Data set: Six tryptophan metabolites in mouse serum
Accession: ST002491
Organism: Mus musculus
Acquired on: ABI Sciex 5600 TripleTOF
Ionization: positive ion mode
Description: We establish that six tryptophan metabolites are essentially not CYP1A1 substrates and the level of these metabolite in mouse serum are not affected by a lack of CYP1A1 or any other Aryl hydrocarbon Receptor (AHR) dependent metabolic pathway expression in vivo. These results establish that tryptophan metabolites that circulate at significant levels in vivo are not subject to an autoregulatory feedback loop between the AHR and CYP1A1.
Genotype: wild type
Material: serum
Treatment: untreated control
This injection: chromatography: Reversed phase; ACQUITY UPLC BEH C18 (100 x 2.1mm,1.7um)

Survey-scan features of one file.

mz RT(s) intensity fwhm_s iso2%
406.0027 109 9.1e2 10 -
217.9511 109 7.2e2 14 -
435.0129 109 5.5e2 10 -
288.9831 109 4.6e2 10 -
426.3143 109 3.8e2 33 -
199.9401 109 3.5e2 10 -
55.0173 109 3.1e2 10 -
388.2362 109 2.9e2 38 -
714.4717 109 2.6e2 21 -
353.0160 112 1.8e3 14 -
189.9555 112 1.5e3 12 -
559.1504 112 1.4e3 10 -
356.9989 112 1.3e3 12 -
322.1072 112 1.3e3 10 -
162.9973 112 1.1e3 12 -
270.9228 112 8.8e2 17 -
230.9818 112 8.8e2 12 -
156.9802 112 8.8e2 14 -
292.0731 112 8.4e2 10 -
241.1545 112 8.3e2 19 -
429.9815 112 7.3e2 10 -
321.0673 112 7.3e2 12 -
287.9782 112 6.6e2 14 -
291.1043 112 6.1e2 10 -
363.9723 112 4.8e2 12 -
254.9508 112 4.6e2 17 -
262.9848 112 3.5e2 10 -
138.0493 112 3.4e2 12 -
415.2295 112 3.3e2 29 -
365.1130 112 2.9e2 17 -
182.9622 112 1.7e2 12 -
625.4116 114 4.3e2 29 -
374.8992 114 4.0e2 10 -
289.1514 114 3.3e2 10 -
335.1262 114 2.9e2 10 -
240.9706 124 4.2e2 17 -
368.2706 124 3.3e2 36 -
276.9983 124 2.5e2 14 -
286.2801 124 1.7e2 14 -
483.3524 126 1.0e3 78 -
173.0289 126 5.7e2 29 -
381.9633 126 5.7e2 17 -
161.9605 126 5.3e2 17 -
382.9705 126 4.9e2 17 -
189.0061 126 4.3e2 21 -
244.9970 126 4.2e2 17 -
403.9438 126 4.2e2 14 -
241.1043 126 3.9e2 29 -
203.0232 126 3.9e2 14 -
154.0472 126 3.7e2 21 -
255.9362 126 3.2e2 12 -
437.0045 126 3.1e2 17 -
421.0323 126 2.9e2 12 -
231.0827 128 1.1e3 14 -
149.0185 128 7.9e2 14 -
338.0294 128 6.4e2 17 -
306.0027 128 4.8e2 17 -
339.0364 128 3.9e2 12 -
185.0412 128 3.4e2 24 -
194.9499 128 3.0e2 21 -
124.9895 128 2.9e2 21 -
575.3410 128 2.7e2 24 -
279.1803 128 2.7e2 31 -
263.0203 131 1.7e3 14 -
335.1197 131 1.6e3 12 -
351.0956 131 1.6e3 12 -
217.9870 131 1.6e3 14 -
203.9712 131 1.5e3 21 -
360.9888 131 1.5e3 14 -
218.9942 131 1.3e3 14 -
345.0169 131 1.3e3 14 -
359.9835 131 1.3e3 14 -
367.0675 131 1.2e3 12 -
611.3999 131 8.7e2 52 -
329.0398 131 8.1e2 19 -
351.2371 131 7.4e2 48 -
247.0487 131 6.7e2 17 -
175.9755 131 6.0e2 14 -
642.4486 131 5.9e2 17 -
387.0323 131 5.5e2 24 -
393.1082 131 5.3e2 12 -
501.9743 131 4.6e2 19 -
369.0697 131 4.4e2 12 -
366.9984 131 4.3e2 17 -
87.0439 131 4.2e2 17 -
298.9971 131 4.2e2 14 -
275.0469 131 4.1e2 17 -
380.0387 131 3.5e2 14 -
356.0852 131 3.4e2 24 -
392.2856 131 3.2e2 21 -
157.9653 131 3.0e2 24 -
302.0942 131 2.9e2 10 -
187.0443 131 2.8e2 14 -
322.0512 131 1.5e2 17 -
204.9789 133 1.7e3 21 -
175.0477 133 6.7e2 31 -
388.0380 133 5.8e2 19 -
256.9440 133 5.7e2 17 -
386.0405 133 5.2e2 12 -
265.0221 133 5.2e2 12 -
